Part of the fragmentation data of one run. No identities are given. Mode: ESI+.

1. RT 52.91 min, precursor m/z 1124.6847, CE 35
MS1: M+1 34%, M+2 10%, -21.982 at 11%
#m/e	abundance
995.6365	8
1038.5808	4
1065.5970	17
1066.6044	100
1105.7368	4
1106.6370	25

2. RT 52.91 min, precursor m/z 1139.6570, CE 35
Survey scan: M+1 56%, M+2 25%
#m/e	abundance
1010.4457	5
1081.5210	100
1082.6180	4
1121.5867	40

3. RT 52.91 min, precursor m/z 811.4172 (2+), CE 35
#m/e	abundance
666.1577	10
680.2547	41
681.0078	12
722.9993	14
728.0280	5
736.3830	12
737.1170	100
788.3349	11
789.0162	8
793.6924	8
1066.5310	7
1164.4639	10
1165.4951	15
1222.6052	8

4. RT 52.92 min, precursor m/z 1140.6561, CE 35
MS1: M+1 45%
#m/e	abundance
1011.6379	4
1081.6792	22
1082.6039	100
1121.7655	9
1122.5908	40

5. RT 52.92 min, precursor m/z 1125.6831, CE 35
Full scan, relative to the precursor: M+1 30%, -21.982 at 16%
#m/e	abundance
995.6299	9
996.6545	4
1066.0612	20
1066.7014	100
1067.6315	76
1106.6721	26
1107.6521	21

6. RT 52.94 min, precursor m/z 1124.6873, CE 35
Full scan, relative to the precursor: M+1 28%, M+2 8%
#m/e	abundance
995.5767	10
1038.6952	5
1066.0825	61
1066.6948	100
1067.6733	4
1096.5028	4
1105.8781	5
1106.6078	35

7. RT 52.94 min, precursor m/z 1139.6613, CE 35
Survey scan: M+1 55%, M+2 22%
#m/e	abundance
1010.4655	4
1081.5563	100
1121.5659	38

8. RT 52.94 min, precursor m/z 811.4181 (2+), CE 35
#m/e	abundance
666.3990	16
679.9960	20
680.6376	43
722.9949	12
736.7475	100
737.4783	36
788.4370	22
793.2675	5
794.0159	9
1066.4667	6
1164.4175	6
1165.4901	19
1166.5079	8
1222.5280	7

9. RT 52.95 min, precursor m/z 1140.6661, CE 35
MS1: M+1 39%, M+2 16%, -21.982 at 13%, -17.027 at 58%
#m/e	abundance
1081.6973	61
1082.6440	100
1121.5815	18
1122.5835	47

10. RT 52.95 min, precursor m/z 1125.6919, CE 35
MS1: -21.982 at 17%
#m/e	abundance
995.6549	5
996.5961	4
1066.6064	100
1067.6080	62
1106.5906	22
1107.5769	17

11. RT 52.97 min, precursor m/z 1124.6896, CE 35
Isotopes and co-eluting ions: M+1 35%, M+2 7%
#m/e	abundance
995.6362	7
1038.6948	4
1065.7610	11
1066.6401	100
1106.6041	25

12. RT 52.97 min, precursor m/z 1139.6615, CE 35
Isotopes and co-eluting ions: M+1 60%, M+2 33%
#m/e	abundance
1081.5385	100
1121.5312	42

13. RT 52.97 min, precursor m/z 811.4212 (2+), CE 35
#m/e	abundance
666.2206	9
680.3835	45
722.8528	10
723.5453	4
728.0195	4
736.9756	100
788.5283	18
793.7488	8
802.2929	4
1066.4250	6
1164.4650	7
1165.5360	15
1222.5026	7

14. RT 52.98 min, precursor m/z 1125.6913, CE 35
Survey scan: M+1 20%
#m/e	abundance
996.6689	8
1039.6094	4
1065.9136	5
1066.7583	43
1067.6477	100
1097.6185	4
1106.7625	9
1107.6401	26

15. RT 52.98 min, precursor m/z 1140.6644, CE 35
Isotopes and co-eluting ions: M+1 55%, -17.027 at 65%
#m/e	abundance
1010.5348	4
1081.6207	93
1082.5740	100
1121.6742	38
1122.6019	35

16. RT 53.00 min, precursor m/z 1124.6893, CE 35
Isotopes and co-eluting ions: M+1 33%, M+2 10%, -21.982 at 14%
#m/e	abundance
995.5625	7
1038.5844	4
1065.7427	18
1066.6260	100
1106.5332	29

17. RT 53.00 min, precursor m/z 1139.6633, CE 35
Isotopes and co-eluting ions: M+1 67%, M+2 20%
#m/e	abundance
1010.6094	5
1081.5652	100
1111.5922	4
1121.6243	40

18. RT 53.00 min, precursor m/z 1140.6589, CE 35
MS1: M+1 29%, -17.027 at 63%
#m/e	abundance
1011.6591	5
1081.6390	38
1082.5754	100
1121.7158	13
1122.5542	40

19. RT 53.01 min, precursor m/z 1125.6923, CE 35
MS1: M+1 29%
#m/e	abundance
995.5918	5
996.6543	7
1039.5773	4
1066.5879	66
1067.6086	100
1106.6210	13
1107.6580	27

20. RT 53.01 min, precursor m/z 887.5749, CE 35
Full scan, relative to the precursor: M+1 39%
#m/e	abundance
531.2492	7
591.2612	100
609.2244	41
868.8535	5
869.4730	24

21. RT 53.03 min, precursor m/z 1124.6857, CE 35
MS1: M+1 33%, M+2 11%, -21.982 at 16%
#m/e	abundance
995.6360	7
1038.5945	4
1065.7852	29
1066.6465	100
1105.8162	6
1106.6597	25

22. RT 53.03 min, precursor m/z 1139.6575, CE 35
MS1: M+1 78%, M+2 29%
#m/e	abundance
1010.5640	4
1081.5645	100
1121.5846	43

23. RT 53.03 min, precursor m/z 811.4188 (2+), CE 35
#m/e	abundance
666.2267	12
680.2655	51
680.9742	18
723.0322	18
728.1521	7
736.7582	100
737.4869	35
788.3941	21
789.0507	9
794.0062	9
1066.4885	10
1164.5243	10
1165.5514	19
1166.5219	7

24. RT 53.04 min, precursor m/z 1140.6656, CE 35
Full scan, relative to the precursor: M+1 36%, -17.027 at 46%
#m/e	abundance
1081.6377	39
1082.5874	100
1121.7129	13
1122.6064	39

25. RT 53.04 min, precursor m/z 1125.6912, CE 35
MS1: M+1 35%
#m/e	abundance
995.6353	6
996.6641	6
1039.7039	4
1066.5776	89
1067.6104	100
1106.6156	19
1107.6124	27

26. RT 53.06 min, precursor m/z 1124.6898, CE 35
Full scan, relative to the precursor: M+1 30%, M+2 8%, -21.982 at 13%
#m/e	abundance
995.5591	7
1065.7108	15
1066.6132	100
1106.5398	28

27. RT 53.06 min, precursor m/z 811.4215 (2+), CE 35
#m/e	abundance
666.2182	10
680.2506	38
680.9940	15
722.9993	16
736.9232	100
737.9105	5
788.3445	13
789.0180	8
793.6750	9
1065.6404	4
1066.5094	6
1164.6993	7
1165.5405	14
1222.5322	7

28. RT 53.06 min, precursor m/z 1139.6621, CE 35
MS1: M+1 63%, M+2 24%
#m/e	abundance
1010.4861	5
1081.5309	100
1082.6169	4
1121.5593	40

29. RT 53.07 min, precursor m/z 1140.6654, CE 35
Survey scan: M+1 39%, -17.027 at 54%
#m/e	abundance
1081.5686	90
1082.5774	100
1121.5989	32
1122.6006	41

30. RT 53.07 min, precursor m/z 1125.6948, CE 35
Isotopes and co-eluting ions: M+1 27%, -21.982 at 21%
#m/e	abundance
996.6035	7
1066.8765	25
1067.6403	100
1097.7396	4
1107.6465	27

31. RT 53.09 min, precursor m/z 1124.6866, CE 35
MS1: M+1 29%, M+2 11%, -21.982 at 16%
#m/e	abundance
995.5764	8
1065.6982	31
1066.6167	100
1105.7739	7
1106.6827	25

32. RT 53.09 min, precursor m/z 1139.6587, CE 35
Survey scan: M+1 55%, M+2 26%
#m/e	abundance
1010.5764	5
1081.5233	100
1121.5796	39

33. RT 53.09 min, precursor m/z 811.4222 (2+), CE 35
#m/e	abundance
666.3707	19
680.2647	52
680.9819	22
722.7800	13
728.0370	7
736.7692	100
737.5452	36
788.3369	17
788.9659	9
794.0257	10
1164.5728	10
1165.5120	19
1166.4275	7
1222.4512	7

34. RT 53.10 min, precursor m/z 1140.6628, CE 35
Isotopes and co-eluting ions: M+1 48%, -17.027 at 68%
#m/e	abundance
1081.5524	70
1082.5972	100
1121.6262	26
1122.6096	38

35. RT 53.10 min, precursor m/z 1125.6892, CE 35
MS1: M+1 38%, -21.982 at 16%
#m/e	abundance
995.6671	6
996.6272	5
1066.6216	100
1067.5841	67
1106.6351	21
1107.6416	19

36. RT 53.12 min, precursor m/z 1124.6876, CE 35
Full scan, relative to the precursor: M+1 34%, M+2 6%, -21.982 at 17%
#m/e	abundance
995.5626	7
1038.6279	5
1065.7883	28
1066.6322	100
1106.5964	24

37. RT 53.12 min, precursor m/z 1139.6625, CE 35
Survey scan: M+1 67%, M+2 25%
#m/e	abundance
1010.5923	5
1081.5752	100
1121.5763	38

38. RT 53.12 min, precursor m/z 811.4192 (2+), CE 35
#m/e	abundance
666.3763	18
680.2586	53
680.9792	15
722.9803	16
736.7655	100
737.4843	31
788.4738	28
794.0452	8
1065.4121	5
1066.3835	8
1164.6099	13
1165.5677	21
1166.6116	6
1222.4722	9

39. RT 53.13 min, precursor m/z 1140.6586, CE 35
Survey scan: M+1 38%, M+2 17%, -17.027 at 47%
#m/e	abundance
1081.5500	78
1082.5593	100
1121.5850	28
1122.5510	40

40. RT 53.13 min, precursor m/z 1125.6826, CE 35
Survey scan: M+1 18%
#m/e	abundance
995.6345	6
996.5773	6
1039.6995	4
1066.5582	85
1067.5957	100
1097.6458	4
1106.5985	19
1107.6150	27

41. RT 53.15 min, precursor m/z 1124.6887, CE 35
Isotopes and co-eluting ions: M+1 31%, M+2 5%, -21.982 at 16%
#m/e	abundance
995.6592	6
1066.5042	100
1106.6924	20

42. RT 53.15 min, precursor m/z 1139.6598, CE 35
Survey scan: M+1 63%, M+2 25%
#m/e	abundance
1010.5681	4
1081.5291	100
1121.5721	37

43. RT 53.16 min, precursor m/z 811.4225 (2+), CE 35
#m/e	abundance
666.3533	16
680.2500	46
680.9818	18
722.8954	16
736.7703	100
737.4827	32
788.3558	17
788.9808	10
793.6877	10
1066.4893	8
1164.5461	9
1165.5170	19
1166.5161	7
1222.4783	11

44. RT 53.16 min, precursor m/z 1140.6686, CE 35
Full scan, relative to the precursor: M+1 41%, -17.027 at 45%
#m/e	abundance
1081.5442	64
1082.5721	100
1121.5773	24
1122.5516	40

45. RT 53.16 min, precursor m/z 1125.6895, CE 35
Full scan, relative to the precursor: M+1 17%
#m/e	abundance
995.6105	8
996.5488	5
1065.9780	14
1066.6801	100
1067.6031	76
1096.5975	5
1106.6519	25
1107.6514	20

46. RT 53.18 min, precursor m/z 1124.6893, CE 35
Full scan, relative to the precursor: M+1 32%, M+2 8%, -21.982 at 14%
#m/e	abundance
995.6614	7
1038.6599	5
1065.7406	41
1066.6406	100
1105.7747	9
1106.6812	28

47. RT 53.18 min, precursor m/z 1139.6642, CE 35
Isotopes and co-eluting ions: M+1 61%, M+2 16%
#m/e	abundance
1081.5801	100
1121.5769	35

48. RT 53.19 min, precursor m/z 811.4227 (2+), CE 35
#m/e	abundance
666.1837	9
679.8979	12
680.5135	35
681.3318	7
722.8428	10
728.1369	5
736.9133	100
788.5614	20
793.7159	12
1066.5062	6
1164.6389	10
1165.5444	14
1166.5991	5
1222.5148	5

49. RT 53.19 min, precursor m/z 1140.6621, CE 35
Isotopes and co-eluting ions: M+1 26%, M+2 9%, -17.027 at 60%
#m/e	abundance
1011.6292	5
1081.6396	41
1082.5767	100
1121.5828	11
1122.5498	42

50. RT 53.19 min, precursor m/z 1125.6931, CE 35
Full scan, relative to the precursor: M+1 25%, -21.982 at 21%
#m/e	abundance
995.6118	6
996.5958	4
1066.6025	100
1067.6008	61
1106.5781	21
1107.6033	16

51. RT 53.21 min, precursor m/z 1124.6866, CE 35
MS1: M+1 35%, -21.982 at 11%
#m/e	abundance
995.6083	7
1065.6196	38
1066.6255	100
1105.5874	8
1106.6082	24

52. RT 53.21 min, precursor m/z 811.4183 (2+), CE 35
#m/e	abundance
666.2079	11
680.2569	44
681.0095	14
722.8167	13
728.1207	6
736.2821	10
737.1349	100
788.5206	22
793.7516	5
1066.5173	6
1164.5052	8
1165.4888	18
1166.5626	5
1222.6075	6

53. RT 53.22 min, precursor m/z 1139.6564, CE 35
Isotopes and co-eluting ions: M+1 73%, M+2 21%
#m/e	abundance
1010.5328	4
1081.5598	100
1121.5709	39

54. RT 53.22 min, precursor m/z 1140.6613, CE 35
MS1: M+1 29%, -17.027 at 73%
#m/e	abundance
1011.5413	4
1081.5435	56
1082.5659	100
1121.5422	21
1122.5553	40

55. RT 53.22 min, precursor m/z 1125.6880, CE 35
#m/e	abundance
995.6787	6
1066.5836	100
1067.6201	60
1106.6376	23
1107.6196	16

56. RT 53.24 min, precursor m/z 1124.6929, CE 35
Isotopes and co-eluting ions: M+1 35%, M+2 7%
#m/e	abundance
994.5657	4
995.6248	8
1065.7388	53
1066.6398	100
1096.6071	5
1105.7434	12
1106.6318	26

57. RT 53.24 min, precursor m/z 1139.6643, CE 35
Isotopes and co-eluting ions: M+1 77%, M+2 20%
#m/e	abundance
1081.5679	100
1121.5977	41

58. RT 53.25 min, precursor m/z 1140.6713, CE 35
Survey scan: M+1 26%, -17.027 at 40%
#m/e	abundance
1010.5190	4
1081.6234	84
1082.5586	100
1121.6140	29
1122.5781	40

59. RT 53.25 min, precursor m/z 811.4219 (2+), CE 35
#m/e	abundance
666.1872	14
680.3217	43
681.0820	12
722.9055	12
728.4875	5
736.7706	100
737.6324	28
788.6017	18
793.9536	7
1066.4807	8
1164.5736	7
1165.5785	16
1166.5784	6
1222.6073	6

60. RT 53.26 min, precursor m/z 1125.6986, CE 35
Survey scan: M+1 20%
#m/e	abundance
996.6044	8
1066.8696	35
1067.6978	100
1106.8065	5
1107.6248	29

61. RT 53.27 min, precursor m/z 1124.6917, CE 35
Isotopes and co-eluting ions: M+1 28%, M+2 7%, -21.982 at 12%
#m/e	abundance
995.5948	7
1066.5305	100
1106.6281	24

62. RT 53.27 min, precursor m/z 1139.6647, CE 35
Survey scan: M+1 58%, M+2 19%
#m/e	abundance
1010.4187	5
1081.5775	100
1121.5155	38

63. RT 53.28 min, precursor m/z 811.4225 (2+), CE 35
#m/e	abundance
666.2675	14
680.1853	51
681.0374	25
722.9641	16
728.1241	8
736.7845	100
737.4946	36
788.3816	21
793.5588	7
802.1439	7
1066.5461	8
1164.6255	14
1165.5713	17
1222.6144	9

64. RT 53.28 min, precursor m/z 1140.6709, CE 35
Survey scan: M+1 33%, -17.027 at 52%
#m/e	abundance
1081.5532	56
1082.5862	100
1121.5796	19
1122.5817	43

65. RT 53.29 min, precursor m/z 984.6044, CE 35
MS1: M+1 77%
#m/e	abundance
338.3640	15
341.1365	9
429.1512	10
536.7816	18
625.7130	9
662.5959	86
663.4606	100
739.6132	18
767.5510	15
797.9614	12
829.6093	38
852.2382	20
923.3857	16
964.0825	20

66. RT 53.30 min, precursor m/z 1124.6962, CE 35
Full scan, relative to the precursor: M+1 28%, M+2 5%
#m/e	abundance
995.5461	8
1065.7495	16
1066.5897	100
1105.9441	4
1106.6521	25

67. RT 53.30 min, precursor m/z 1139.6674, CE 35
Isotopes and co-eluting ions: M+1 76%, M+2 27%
#m/e	abundance
1081.5779	100
1121.5715	41

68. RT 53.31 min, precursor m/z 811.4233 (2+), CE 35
#m/e	abundance
666.1844	14
680.2471	54
680.9938	16
722.7818	17
736.7836	100
737.4776	38
788.3674	18
794.0236	10
802.0450	6
1066.5437	9
1164.6060	10
1165.6243	17
1166.7043	8
1222.4980	7

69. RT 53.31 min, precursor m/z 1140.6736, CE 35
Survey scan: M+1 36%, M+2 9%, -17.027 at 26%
#m/e	abundance
1081.5776	61
1082.5769	100
1121.5393	21
1122.5547	37

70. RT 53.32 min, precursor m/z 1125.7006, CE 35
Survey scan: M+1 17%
#m/e	abundance
996.6840	7
1039.8156	4
1065.8350	5
1066.8772	48
1067.6667	100
1106.5730	7
1107.6077	32

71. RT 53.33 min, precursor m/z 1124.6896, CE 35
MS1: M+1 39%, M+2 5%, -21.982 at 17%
#m/e	abundance
995.6201	7
1038.6257	4
1065.7966	31
1066.6565	100
1067.6478	4
1096.5894	5
1105.9519	7
1106.6802	25

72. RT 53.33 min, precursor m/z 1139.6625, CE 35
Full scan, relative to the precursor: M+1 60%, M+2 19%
#m/e	abundance
1081.5516	100
1121.5638	40

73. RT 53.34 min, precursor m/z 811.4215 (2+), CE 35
#m/e	abundance
666.5453	9
679.9395	15
680.5534	46
722.8229	9
723.5364	5
728.1762	6
736.4189	16
737.0782	100
788.5288	19
793.6460	12
1066.5143	6
1164.5051	6
1165.5369	17
1166.5291	6

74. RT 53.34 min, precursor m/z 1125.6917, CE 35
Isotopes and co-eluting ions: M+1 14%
#m/e	abundance
995.7208	5
1066.5771	100
1067.5764	68
1106.5839	23
1107.6008	19

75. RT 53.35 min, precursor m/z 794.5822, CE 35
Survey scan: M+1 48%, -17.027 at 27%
#m/e	abundance
366.0640	24
436.4163	24
553.4261	27
573.2822	38
615.5613	100
626.3740	37
639.7880	27
655.9141	20
669.6206	20
704.1747	19
735.3015	35
736.7688	41
777.3052	25
780.8711	24

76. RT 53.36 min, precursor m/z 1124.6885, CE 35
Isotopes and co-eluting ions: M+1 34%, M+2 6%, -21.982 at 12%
#m/e	abundance
995.5842	7
1065.5060	22
1066.5598	100
1105.8081	7
1106.6340	21

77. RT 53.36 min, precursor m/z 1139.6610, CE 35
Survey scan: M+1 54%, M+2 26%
#m/e	abundance
1010.5059	5
1081.5266	100
1121.5831	41

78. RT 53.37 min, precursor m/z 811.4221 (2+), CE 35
#m/e	abundance
666.5492	10
680.2265	54
681.0103	20
722.8464	13
736.7908	100
737.4822	38
788.3174	17
789.0748	8
793.6315	10
1066.4939	9
1164.5203	9
1165.4784	20
1166.4441	7
1222.4735	7

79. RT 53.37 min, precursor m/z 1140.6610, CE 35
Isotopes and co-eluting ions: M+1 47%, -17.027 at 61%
#m/e	abundance
1081.6680	30
1082.5881	100
1121.7090	9
1122.5745	36

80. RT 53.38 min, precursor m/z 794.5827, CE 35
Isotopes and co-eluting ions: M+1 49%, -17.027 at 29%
#m/e	abundance
392.1943	18
401.8044	13
534.4793	12
564.5658	27
568.6680	10
615.3897	100
682.5566	13
719.8990	23
727.9262	21
735.5046	19
736.4671	18
751.4487	12
772.8674	17
776.3801	17

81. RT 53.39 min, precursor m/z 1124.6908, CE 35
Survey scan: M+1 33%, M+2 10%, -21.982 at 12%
#m/e	abundance
995.6260	7
1038.6307	4
1066.0557	27
1066.6808	100
1067.6025	5
1096.5505	5
1106.5935	30

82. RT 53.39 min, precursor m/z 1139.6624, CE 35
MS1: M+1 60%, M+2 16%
#m/e	abundance
1010.5183	5
1081.5254	100
1121.6174	42

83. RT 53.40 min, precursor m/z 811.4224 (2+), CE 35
#m/e	abundance
666.1999	9
680.2415	50
681.1065	18
722.9263	17
728.5391	7
736.8198	100
737.4510	38
788.5120	28
794.0696	11
1066.4768	6
1164.6797	10
1165.5791	22
1166.5682	6
1222.5618	8

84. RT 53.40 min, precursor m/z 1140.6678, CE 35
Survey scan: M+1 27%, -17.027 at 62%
#m/e	abundance
1081.6090	42
1082.5961	100
1121.6392	16
1122.6018	39

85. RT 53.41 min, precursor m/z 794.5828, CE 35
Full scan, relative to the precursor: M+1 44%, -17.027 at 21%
#m/e	abundance
469.4714	11
499.1966	23
518.8769	16
521.3078	10
540.0758	9
592.7686	21
597.3615	18
615.5047	100
681.4136	34
682.7381	9
728.1558	13
730.8373	12
756.2476	12
777.2848	9

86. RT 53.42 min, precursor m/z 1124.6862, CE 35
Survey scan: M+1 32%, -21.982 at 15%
#m/e	abundance
995.6938	5
1066.5408	100
1096.6035	4
1106.6685	21

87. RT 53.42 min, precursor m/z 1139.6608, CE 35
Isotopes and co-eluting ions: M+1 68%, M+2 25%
#m/e	abundance
1081.5583	100
1121.5619	40

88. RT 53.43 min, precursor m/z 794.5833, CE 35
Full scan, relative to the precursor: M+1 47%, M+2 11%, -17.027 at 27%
#m/e	abundance
478.1734	26
491.3453	28
554.0522	98
560.3341	45
592.5974	67
597.3152	79
615.4148	100
617.3155	32
659.3278	32
713.7802	47
719.3543	41
721.2292	26
725.6724	26
758.5960	73

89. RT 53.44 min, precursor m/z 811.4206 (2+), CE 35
#m/e	abundance
666.2067	11
680.2277	50
681.0373	13
722.7761	10
736.7617	100
737.4638	32
788.6061	22
793.3991	7
794.1003	9
1066.4331	9
1164.4612	8
1165.4729	22
1166.5070	7
1222.4552	8

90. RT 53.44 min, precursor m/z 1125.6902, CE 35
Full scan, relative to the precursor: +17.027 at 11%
#m/e	abundance
996.6082	6
1065.9620	7
1066.7570	46
1067.6270	100
1097.7106	4
1106.6763	11
1107.6182	28

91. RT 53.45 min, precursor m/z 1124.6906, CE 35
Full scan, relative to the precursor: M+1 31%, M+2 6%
#m/e	abundance
995.5891	7
1065.5536	27
1066.5985	100
1067.5522	5
1105.5824	6
1106.5820	25

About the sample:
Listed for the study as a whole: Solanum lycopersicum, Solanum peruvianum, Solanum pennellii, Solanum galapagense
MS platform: LTQ-FT (Thermo Fisher Scientific)
This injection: cultivar: LA3858; tissue: fruit; organism: Solanum peruvianum
Study: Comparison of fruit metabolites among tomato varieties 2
